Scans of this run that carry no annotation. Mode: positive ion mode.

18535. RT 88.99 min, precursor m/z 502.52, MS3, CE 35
{(163.0280 66) (289.3293 42) (443.3848 999)}

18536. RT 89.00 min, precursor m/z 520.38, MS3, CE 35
{(184.0420 218) (502.4322 999)}

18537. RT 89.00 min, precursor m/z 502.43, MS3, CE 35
{(162.8800 54) (177.4237 41) (181.3331 75) (246.1374 115) (289.3328 53) (307.3475 56) (319.3029 95) (443.3149 999) (444.3849 283)}

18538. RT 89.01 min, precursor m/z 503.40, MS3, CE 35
{(308.0676 55) (443.4407 212) (444.3589 999) (445.3708 425)}

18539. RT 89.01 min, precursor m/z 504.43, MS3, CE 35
{(444.3997 345) (445.3886 999)}

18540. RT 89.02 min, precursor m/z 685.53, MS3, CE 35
{(229.0753 105) (314.0157 112) (423.1367 492) (437.4678 261) (441.2178 999) (455.4877 181) (508.2717 353) (526.2351 175) (536.5392 680) (554.6038 702) (639.4537 992) (667.7502 485)}

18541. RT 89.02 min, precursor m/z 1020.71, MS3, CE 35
{(336.2102 368) (354.2471 79) (413.3163 74) (423.3220 83) (430.8936 112) (449.3935 180) (481.9774 70) (544.4417 143) (546.0387 176) (562.0713 137) (580.6212 110) (661.5594 220) (667.4465 454) (677.0054 126) (679.4720 399) (685.3547 152) (756.1403 221) (758.2696 125) (772.2183 189) (776.2629 543) (789.1726 130) (810.5986 144) (811.9901 93) (843.7274 171) (861.4045 551) (889.4324 999) (974.5253 186) (1002.5841 810)}

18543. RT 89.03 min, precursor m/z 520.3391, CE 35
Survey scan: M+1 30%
{(184.0684 134) (502.5329 999)}

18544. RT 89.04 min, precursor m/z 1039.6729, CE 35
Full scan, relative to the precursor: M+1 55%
{(502.4243 305) (503.5584 64) (520.3975 999) (521.3738 184) (534.4084 67) (623.3406 116) (685.3762 43) (686.4825 54) (1021.5922 61)}

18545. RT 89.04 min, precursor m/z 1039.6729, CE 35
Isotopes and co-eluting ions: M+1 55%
{(502.4630 358) (503.4201 392) (504.4788 88) (520.4250 999) (521.4215 991) (522.4804 390) (534.3672 69) (535.4199 82) (623.4156 93) (624.4619 120) (686.7703 42) (687.5480 47) (1022.5417 58) (1023.3521 105)}

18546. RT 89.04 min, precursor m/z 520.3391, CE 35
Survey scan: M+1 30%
{(183.9884 119) (503.4435 999) (504.4157 174)}

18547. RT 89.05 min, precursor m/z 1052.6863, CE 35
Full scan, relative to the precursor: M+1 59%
{(441.3391 84) (536.3633 41) (554.2719 56) (576.4871 52) (594.2000 87) (667.4756 133) (685.3695 673) (693.3648 97) (808.5133 54) (824.5309 41) (903.6351 102) (921.5743 149) (939.7061 78) (1016.5646 134) (1034.6963 999)}

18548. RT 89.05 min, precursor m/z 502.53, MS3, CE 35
{(443.2915 999)}

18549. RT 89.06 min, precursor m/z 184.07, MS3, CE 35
{(59.9247 51) (86.0253 999) (124.9354 297) (166.0043 320)}

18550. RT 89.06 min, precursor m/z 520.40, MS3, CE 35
{(184.0169 180) (502.4240 999)}

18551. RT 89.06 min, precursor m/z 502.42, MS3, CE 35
{(443.3144 999) (444.3476 234)}

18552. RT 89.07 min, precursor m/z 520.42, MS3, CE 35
{(184.0583 161) (306.8552 101) (502.4597 999)}

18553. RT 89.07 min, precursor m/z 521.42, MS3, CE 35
{(149.7116 89) (184.6487 66) (258.3069 44) (503.4609 999)}

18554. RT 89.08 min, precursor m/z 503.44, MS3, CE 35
{(443.4487 196) (444.3271 999) (445.4583 45)}

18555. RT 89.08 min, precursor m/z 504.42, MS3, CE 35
{(444.3443 203) (445.3194 999)}

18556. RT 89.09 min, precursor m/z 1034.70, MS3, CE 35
{(278.2999 51) (299.3121 79) (441.4745 68) (481.0760 76) (504.6334 54) (536.0466 69) (554.4854 118) (570.6265 40) (576.4213 64) (594.3271 296) (667.4158 329) (677.7352 139) (685.5785 506) (689.5377 89) (744.5691 58) (790.6123 119) (805.4562 63) (806.3943 129) (808.2534 91) (822.5641 40) (874.8322 49) (885.4587 196) (903.2098 289) (903.8632 110) (905.7609 100) (921.6293 182) (1016.6158 999) (1017.7401 58)}

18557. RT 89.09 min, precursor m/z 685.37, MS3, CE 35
{(201.1946 48) (227.2356 103) (311.3546 47) (328.2413 133) (342.0204 67) (395.1793 183) (423.3073 143) (441.2419 999) (455.2150 134) (459.3494 194) (508.2408 145) (509.2408 100) (526.4244 148) (536.1362 63) (554.3422 711) (572.2637 63) (622.4295 49) (667.2798 162)}

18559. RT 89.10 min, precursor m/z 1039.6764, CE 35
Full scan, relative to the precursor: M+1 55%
{(502.4255 314) (503.5134 58) (520.3762 999) (521.3768 184) (534.5182 73) (623.3965 101) (686.4182 49) (1021.5519 82)}

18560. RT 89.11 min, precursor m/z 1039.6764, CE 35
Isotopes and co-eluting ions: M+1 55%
{(502.5103 230) (503.5083 283) (504.4181 142) (520.4199 743) (521.3763 999) (522.4529 332) (535.5261 73) (623.4048 72) (624.3691 115) (625.3438 52) (1022.6138 41)}

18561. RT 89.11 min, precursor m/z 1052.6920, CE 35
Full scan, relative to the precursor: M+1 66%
{(441.3295 64) (481.2438 88) (554.3779 84) (570.4083 40) (576.2712 70) (594.1776 86) (612.5265 43) (675.1927 41) (685.4181 999) (693.5547 65) (790.2526 69) (893.7030 58) (903.6598 108) (921.4559 236) (937.7047 42) (939.5048 110) (1016.6572 148) (1034.6760 970)}

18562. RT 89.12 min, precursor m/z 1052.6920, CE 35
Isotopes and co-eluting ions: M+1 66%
{(441.2141 60) (463.4838 47) (481.2042 100) (554.2610 82) (555.3888 46) (576.2339 53) (594.3217 164) (612.5601 65) (667.3528 82) (668.3364 44) (685.4146 757) (686.5704 491) (693.4738 100) (824.5211 44) (825.4625 46) (875.5756 45) (893.6624 44) (894.5558 54) (903.6335 112) (904.5596 137) (920.5178 77) (921.6102 181) (922.5691 152) (939.9430 59) (1016.4333 51) (1017.5146 105) (1034.6323 487) (1035.6123 999)}

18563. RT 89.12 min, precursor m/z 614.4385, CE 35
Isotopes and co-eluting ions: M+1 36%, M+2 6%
{(245.1787 999) (342.2036 69) (370.2177 576) (412.3042 230) (413.4265 130) (426.2394 78) (427.1398 215) (440.2834 73) (441.2547 70) (483.2791 519) (496.5543 55) (596.3535 451)}

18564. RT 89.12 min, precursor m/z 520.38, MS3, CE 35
{(183.9951 134) (502.4431 999)}

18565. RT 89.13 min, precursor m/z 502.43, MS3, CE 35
{(180.8723 47) (443.4350 999) (444.4884 150)}

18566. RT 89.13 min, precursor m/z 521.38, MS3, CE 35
{(184.0957 135) (503.5256 999)}

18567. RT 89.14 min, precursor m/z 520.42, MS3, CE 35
{(184.0752 179) (502.5505 999)}

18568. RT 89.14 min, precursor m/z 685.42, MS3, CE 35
{(198.8280 59) (227.0790 140) (324.0090 43) (325.8322 182) (326.4572 196) (328.4875 64) (395.1461 163) (396.3585 105) (423.0514 464) (423.6821 57) (441.3041 809) (455.2472 498) (459.1154 141) (459.7791 62) (491.2448 46) (508.4424 86) (536.3359 231) (554.3089 999) (568.2127 119) (572.2250 81) (590.5301 48) (632.1583 41) (649.0086 189) (667.5621 364)}

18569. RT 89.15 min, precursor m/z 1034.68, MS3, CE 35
{(441.2868 173) (463.3359 104) (481.1418 253) (536.4856 125) (554.1915 134) (564.5892 77) (568.5525 103) (576.3119 132) (594.3877 133) (667.6096 570) (685.5245 475) (693.7220 370) (707.4509 71) (709.1542 99) (762.4253 127) (790.3513 237) (806.3069 345) (808.4430 86) (822.1646 108) (875.4459 71) (885.5787 85) (901.2714 111) (903.4821 834) (919.6904 164) (921.4991 290) (988.0449 82) (1006.8350 82) (1016.5659 999)}

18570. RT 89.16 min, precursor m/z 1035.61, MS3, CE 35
{(394.2752 103) (509.5549 143) (514.5212 329) (516.4803 122) (537.2096 93) (544.2845 184) (554.1886 292) (594.1886 191) (622.8462 182) (649.3771 187) (667.5010 123) (674.4874 390) (675.5631 100) (685.4540 752) (686.2461 144) (690.2903 106) (694.3272 156) (790.4895 293) (791.9403 86) (804.5233 113) (858.6222 249) (876.2761 140) (904.3536 549) (922.5819 683) (930.2424 121) (936.7684 241) (999.5264 117) (1017.7747 999)}

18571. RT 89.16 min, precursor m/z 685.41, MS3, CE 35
{(229.4055 87) (326.0334 146) (342.1204 85) (359.9209 45) (360.5410 142) (395.0271 157) (413.5623 43) (423.0831 138) (441.2087 999) (509.4656 89) (526.1660 192) (536.4357 372) (550.3491 171) (552.5733 75) (554.2977 486) (572.7739 96) (622.4711 118) (648.9569 85) (667.6063 267)}

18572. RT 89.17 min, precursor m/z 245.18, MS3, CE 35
{(86.0634 432) (131.9753 999) (209.2433 696) (227.3293 547)}

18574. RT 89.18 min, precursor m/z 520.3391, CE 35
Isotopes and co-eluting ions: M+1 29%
{(184.0178 174) (502.4565 999) (503.4186 338)}

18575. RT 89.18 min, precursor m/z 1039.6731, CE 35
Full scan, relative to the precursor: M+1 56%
{(502.3953 259) (503.4460 347) (504.4641 103) (520.3716 890) (521.4078 999) (522.4506 289) (534.5219 51) (535.5420 45) (623.3845 92) (624.3888 123)}

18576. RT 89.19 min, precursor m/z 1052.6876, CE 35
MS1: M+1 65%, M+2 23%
{(441.2892 84) (463.2232 41) (481.3347 55) (554.3353 49) (576.3949 46) (594.3517 132) (612.3741 55) (667.4373 75) (675.4272 43) (685.4760 834) (693.3213 77) (790.3748 47) (806.4421 59) (824.5614 87) (875.1611 48) (903.4773 123) (921.5066 284) (937.7174 63) (939.4583 78) (1016.6512 188) (1034.6018 999)}

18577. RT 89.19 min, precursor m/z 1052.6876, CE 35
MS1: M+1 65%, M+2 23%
{(441.3601 108) (481.1118 51) (554.3613 66) (576.2810 66) (594.3427 172) (595.4178 87) (612.5237 74) (613.4248 54) (667.7216 52) (668.6699 56) (685.4600 762) (686.4907 473) (692.9079 52) (693.5776 48) (694.4012 64) (791.4982 63) (824.6255 51) (825.5688 99) (903.4478 115) (904.5819 94) (921.6240 164) (922.5883 206) (940.6086 77) (1007.7288 68) (1016.6499 104) (1017.6355 153) (1034.5591 374) (1035.6697 999)}

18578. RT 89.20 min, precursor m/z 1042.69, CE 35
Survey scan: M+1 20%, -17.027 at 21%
{(502.4394 183) (503.5585 460) (504.6127 318) (505.5648 80) (520.5186 910) (521.4080 999) (522.4099 995) (523.3951 279) (535.4299 47) (536.3814 90) (623.4180 42) (624.3462 122) (625.3284 139) (701.5030 42) (719.2566 60) (978.7506 63) (1023.6333 75) (1024.7207 44)}

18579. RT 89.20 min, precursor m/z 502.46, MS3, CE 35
{(443.3092 999) (444.3337 174)}

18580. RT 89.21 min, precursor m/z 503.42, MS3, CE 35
{(443.3021 228) (444.3138 999)}

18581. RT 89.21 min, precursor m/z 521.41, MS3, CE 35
{(183.9583 110) (185.0748 96) (503.4865 999)}

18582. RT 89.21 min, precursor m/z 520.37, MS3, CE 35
{(184.0928 263) (258.3047 41) (502.4905 999)}

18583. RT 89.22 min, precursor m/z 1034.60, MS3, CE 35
{(409.2162 73) (441.4146 108) (536.6409 101) (554.2842 141) (562.3042 70) (594.8025 97) (647.4067 76) (649.3314 234) (657.5188 143) (667.5388 319) (675.3890 387) (685.5283 999) (689.5837 107) (693.4065 214) (695.6084 112) (726.9951 90) (754.7156 132) (762.3467 153) (790.3210 180) (857.2709 85) (875.3402 140) (885.6708 148) (903.5760 667) (917.6007 76) (919.6503 97) (921.4912 423) (1000.0316 78) (1016.5903 840)}

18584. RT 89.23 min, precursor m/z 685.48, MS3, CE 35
{(200.8894 43) (326.1412 119) (328.3868 146) (342.0528 73) (395.1107 153) (396.2975 52) (411.6268 58) (423.1549 336) (437.2112 97) (441.1544 999) (455.3603 112) (459.3826 132) (508.2438 148) (509.3577 70) (525.9147 92) (536.2308 179) (554.3344 464) (564.3406 51) (568.2227 84) (572.4723 59) (649.2689 81) (667.4033 308)}

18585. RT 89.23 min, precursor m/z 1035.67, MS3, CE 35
{(407.3034 205) (438.0259 119) (481.1845 95) (500.2725 323) (549.6990 190) (555.2729 271) (594.7762 339) (667.6155 999) (686.7440 410) (694.1589 108) (763.8152 61) (773.4598 102) (791.1829 624) (806.9792 194) (876.5818 128) (904.8312 699) (919.5969 763) (922.8134 233) (989.7339 226) (1017.6692 802)}

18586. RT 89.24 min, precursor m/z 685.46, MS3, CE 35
{(308.5938 999) (394.9438 561) (441.4711 775)}

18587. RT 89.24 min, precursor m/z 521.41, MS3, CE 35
{(185.1213 48) (503.4852 999)}

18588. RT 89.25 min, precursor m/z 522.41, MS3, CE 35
{(325.4893 96) (504.4454 999)}

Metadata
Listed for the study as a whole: food metagenome, blank sample
Mass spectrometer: LTQ-FT (Thermo Fisher Scientific)
Sample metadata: food: Natto; organism: food metagenome
Study: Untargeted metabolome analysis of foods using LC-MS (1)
